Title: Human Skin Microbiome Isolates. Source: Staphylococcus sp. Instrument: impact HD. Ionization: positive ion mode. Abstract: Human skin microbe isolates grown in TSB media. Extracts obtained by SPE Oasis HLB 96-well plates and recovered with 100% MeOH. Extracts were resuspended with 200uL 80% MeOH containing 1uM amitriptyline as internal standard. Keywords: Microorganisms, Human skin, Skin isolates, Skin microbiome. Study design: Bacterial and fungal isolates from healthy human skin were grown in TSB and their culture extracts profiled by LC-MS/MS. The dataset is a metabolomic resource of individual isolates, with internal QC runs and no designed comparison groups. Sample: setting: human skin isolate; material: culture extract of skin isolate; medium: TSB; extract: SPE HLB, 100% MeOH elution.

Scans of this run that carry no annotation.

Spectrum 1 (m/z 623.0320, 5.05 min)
331.9435 12
393.9624 25
413.9702 15
415.9659 15
455.9821 20
475.9889 25
477.9845 39
540.0037 100
558.0146 34
623.0314 89

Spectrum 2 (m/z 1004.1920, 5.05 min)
150.9812 5
212.0824 21
247.0873 7
327.1158 11
344.1470 100
345.1494 18
509.1665 10
608.2341 6
644.2631 7
1004.1973 7

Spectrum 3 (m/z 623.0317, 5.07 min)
331.9430 12
393.9630 22
413.9705 16
415.9660 14
455.9828 20
475.9895 23
477.9853 39
540.0040 100
558.0153 32
623.0315 83

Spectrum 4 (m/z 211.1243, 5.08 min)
70.0259 62
86.0617 11
98.0269 65
114.0600 37
138.0998 83
153.0389 25
154.0479 100
155.1281 27
183.1254 51
211.1232 62

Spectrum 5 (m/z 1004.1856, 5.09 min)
212.0834 16
247.0856 7
327.1186 18
344.1461 100
345.1482 18
362.0926 5
509.1685 8
608.2391 6
644.2632 8

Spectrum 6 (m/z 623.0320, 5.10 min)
331.9424 14
393.9622 24
413.9702 15
415.9662 14
455.9826 19
475.9895 24
477.9846 36
540.0034 100
558.0150 30
623.0318 84

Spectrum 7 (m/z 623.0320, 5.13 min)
331.9427 14
393.9629 25
413.9691 14
415.9665 14
455.9828 19
475.9893 22
477.9848 39
540.0038 100
558.0145 32
623.0312 89

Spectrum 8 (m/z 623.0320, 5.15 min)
331.9426 12
393.9636 25
413.9699 16
415.9662 14
455.9827 21
475.9894 23
477.9845 37
540.0040 100
558.0153 31
623.0313 85

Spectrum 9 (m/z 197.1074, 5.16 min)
70.0258 30
72.0420 17
98.0270 60
124.0811 60
141.1111 18
153.0398 26
154.0485 100
155.0527 14
169.1093 39
197.1067 37

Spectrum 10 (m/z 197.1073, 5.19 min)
70.0270 45
72.0431 12
98.0264 64
100.0434 12
124.0822 50
141.1104 10
153.0409 21
154.0473 100
169.1092 37
197.1078 48

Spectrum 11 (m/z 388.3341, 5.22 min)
70.0272 4
114.0599 7
130.9727 9
132.0727 71
150.0853 5
166.9986 4
283.2481 100
284.2527 26
285.2578 5
388.3319 13

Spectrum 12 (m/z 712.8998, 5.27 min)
86.0609 40
129.0732 36
159.0664 20
201.1024 48
229.1001 27
231.0616 100
258.0917 21
286.1277 28
302.1035 42
417.1368 44

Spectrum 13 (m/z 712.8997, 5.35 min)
86.0613 36
129.0733 32
201.1035 49
231.0612 100
247.0572 20
258.0922 22
286.1261 19
302.1043 37
399.1245 21
417.1372 48

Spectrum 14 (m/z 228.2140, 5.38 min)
88.0410 12
89.0449 6
102.0587 19
112.9568 5
130.0896 5
228.2139 100

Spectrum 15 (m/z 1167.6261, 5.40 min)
120.0511 29
166.0612 22
223.0891 31
370.1670 100
668.3762 73
669.3796 32
781.4626 34
880.5334 22
967.5661 29
968.5623 18

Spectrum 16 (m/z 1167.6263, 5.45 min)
129.0737 29
166.0614 34
205.0767 29
223.0895 42
370.1664 100
483.2574 27
668.3792 62
781.4680 37
967.5626 25
1167.6217 28

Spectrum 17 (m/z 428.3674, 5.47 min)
148.9862 5
223.0301 4
299.2417 4
309.2671 100
310.2694 33
311.2789 6
327.2758 5
428.3676 16

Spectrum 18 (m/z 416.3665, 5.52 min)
283.2485 31
284.2520 5
297.2657 100
298.2696 19
416.3678 7

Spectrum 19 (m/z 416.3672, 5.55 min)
283.2485 77
284.2528 19
297.2656 100
298.2680 22
416.3670 12

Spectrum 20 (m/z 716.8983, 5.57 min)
86.0612 64
129.0737 34
176.0155 69
201.1022 72
231.0619 100
247.0593 68
284.1468 30
302.1068 34
417.1375 40
433.1358 28

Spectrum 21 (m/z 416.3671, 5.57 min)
119.0544 7
283.2479 95
284.2521 24
297.2659 100
298.2670 16
416.3648 9

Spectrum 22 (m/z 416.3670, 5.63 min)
132.0738 73
150.0870 6
251.0315 8
283.2505 42
284.2503 18
297.2647 11
307.0945 6
311.2827 100
312.2868 18
416.3654 30

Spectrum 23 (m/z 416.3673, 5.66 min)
88.0393 8
114.0601 11
132.0735 88
133.0764 9
150.0862 7
251.0299 13
283.2495 5
311.2815 100
312.2852 19
416.3660 22

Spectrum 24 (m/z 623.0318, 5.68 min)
331.9426 13
393.9627 22
413.9699 14
415.9665 14
455.9826 20
475.9890 22
477.9849 34
540.0038 100
558.0155 31
623.0314 90

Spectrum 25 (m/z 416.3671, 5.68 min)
114.0597 9
132.0739 76
150.0856 13
251.0291 18
297.2629 5
307.0931 6
311.2818 100
312.2856 22
363.1597 5
416.3673 26

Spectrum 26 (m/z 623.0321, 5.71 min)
331.9425 13
393.9627 23
413.9702 15
415.9655 12
455.9826 21
475.9895 25
477.9846 37
540.0033 100
558.0146 34
623.0308 88

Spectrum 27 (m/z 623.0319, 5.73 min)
331.9423 12
393.9631 22
413.9699 15
415.9662 16
455.9821 19
475.9891 23
477.9850 39
540.0040 100
558.0156 36
623.0315 93

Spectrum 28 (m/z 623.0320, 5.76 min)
331.9435 13
393.9622 24
413.9701 13
415.9654 14
455.9827 23
475.9890 21
477.9853 39
540.0035 100
558.0148 31
623.0314 95

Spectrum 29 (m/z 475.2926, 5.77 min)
251.0306 97
252.0339 18
307.0969 100
308.1007 26
363.1635 86
364.1664 19
419.2247 7

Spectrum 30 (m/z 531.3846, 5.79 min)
307.0970 6
363.1594 14
437.1847 3
531.3845 100
